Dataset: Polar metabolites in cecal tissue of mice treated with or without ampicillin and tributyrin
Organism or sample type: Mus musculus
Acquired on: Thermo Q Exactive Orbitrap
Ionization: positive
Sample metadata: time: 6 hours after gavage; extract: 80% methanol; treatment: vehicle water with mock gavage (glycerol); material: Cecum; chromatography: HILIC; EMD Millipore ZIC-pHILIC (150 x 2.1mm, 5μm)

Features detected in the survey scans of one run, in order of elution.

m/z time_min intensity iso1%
215.094 16.28 6.0e4 -
756.174 16.29 1.1e5 23
637.137 16.29 7.7e4 25
472.166 16.29 7.5e4 22
353.114 16.31 2.2e5 -
249.144 16.31 1.5e5 -
220.004 16.31 9.2e4 -
314.085 16.31 7.0e4 -
172.097 16.31 6.3e4 -
631.094 16.32 1.6e5 18
129.138 16.34 1.4e5 -
271.105 16.34 9.1e4 -
293.171 16.34 7.5e4 -
387.010 16.34 6.4e4 -
272.088 16.34 6.1e4 -
469.106 16.35 1.3e5 16
512.057 16.35 7.3e4 -
134.081 16.38 6.1e5 -
194.118 16.38 2.0e5 -
170.117 16.38 1.2e5 -
424.065 16.38 9.5e4 -
333.166 16.38 8.5e4 -
186.124 16.38 7.8e4 -
371.036 16.38 7.4e4 -
315.158 16.38 7.3e4 -
144.031 16.38 5.6e4 -
565.084 16.38 5.5e4 11
234.077 16.41 6.3e5 7
319.161 16.41 2.4e5 -
179.982 16.41 2.3e5 -
122.081 16.41 1.9e5 -
188.176 16.41 1.5e5 -
305.027 16.41 1.3e5 -
279.154 16.41 7.2e4 -
255.134 16.41 7.1e4 -
262.139 16.41 5.9e4 -
309.165 16.41 5.7e4 -
120.966 16.41 5.7e4 -
484.277 16.42 2.7e5 26
164.008 16.44 4.9e5 -
290.146 16.44 1.2e5 -
185.990 16.44 7.8e4 -
277.095 16.44 7.4e4 -
201.964 16.44 6.4e4 -
399.144 16.44 6.4e4 -
205.035 16.44 6.4e4 -
146.165 16.44 6.2e4 -
143.118 16.47 6.0e4 -
126.091 16.47 5.3e4 -
161.128 16.51 4.4e5 7
100.076 16.51 4.1e5 -
304.161 16.51 1.1e5 -
226.180 16.51 8.6e4 -
625.159 16.55 3.7e5 25
235.092 16.57 1.5e5 -
335.074 16.57 1.3e5 -
100.039 16.57 9.9e4 -
367.113 16.57 6.8e4 -
535.147 16.58 1.1e5 16
465.079 16.58 1.1e5 12
236.076 16.60 1.4e5 -
213.016 16.60 1.2e5 -
240.142 16.60 1.1e5 -
250.092 16.60 7.3e4 -
346.041 16.60 7.0e4 -
231.026 16.60 6.9e4 -
253.008 16.60 6.3e4 -
302.087 16.60 6.3e4 -
248.088 16.60 5.6e4 -
639.125 16.61 8.0e4 23
100.076 16.64 3.9e5 -
97.028 16.64 2.1e5 -
363.176 16.64 8.4e4 -
96.044 16.64 8.3e4 -
340.124 16.64 5.4e4 -
144.982 16.67 5.1e5 -
112.050 16.67 4.5e5 -
204.087 16.67 2.4e5 -
277.199 16.67 1.1e5 -
285.121 16.67 6.6e4 -
389.132 16.67 6.4e4 -
221.077 16.67 6.4e4 -
570.805 16.67 8.5e4 47
570.555 16.67 8.4e4 87
303.155 16.70 3.3e5 -
146.980 16.70 2.3e5 -
98.984 16.70 1.2e5 -
243.026 16.70 8.0e4 -
213.639 16.70 7.9e4 -
438.842 16.70 7.8e4 -
336.894 16.70 7.6e4 -
412.084 16.70 7.5e4 -
349.074 16.70 7.1e4 -
416.860 16.70 6.7e4 -
139.050 16.70 6.0e4 -
459.903 16.71 7.8e4 7
152.071 16.73 1.7e5 -
447.068 16.77 4.9e5 11
482.171 16.77 5.9e4 22
192.050 16.80 1.2e5 -
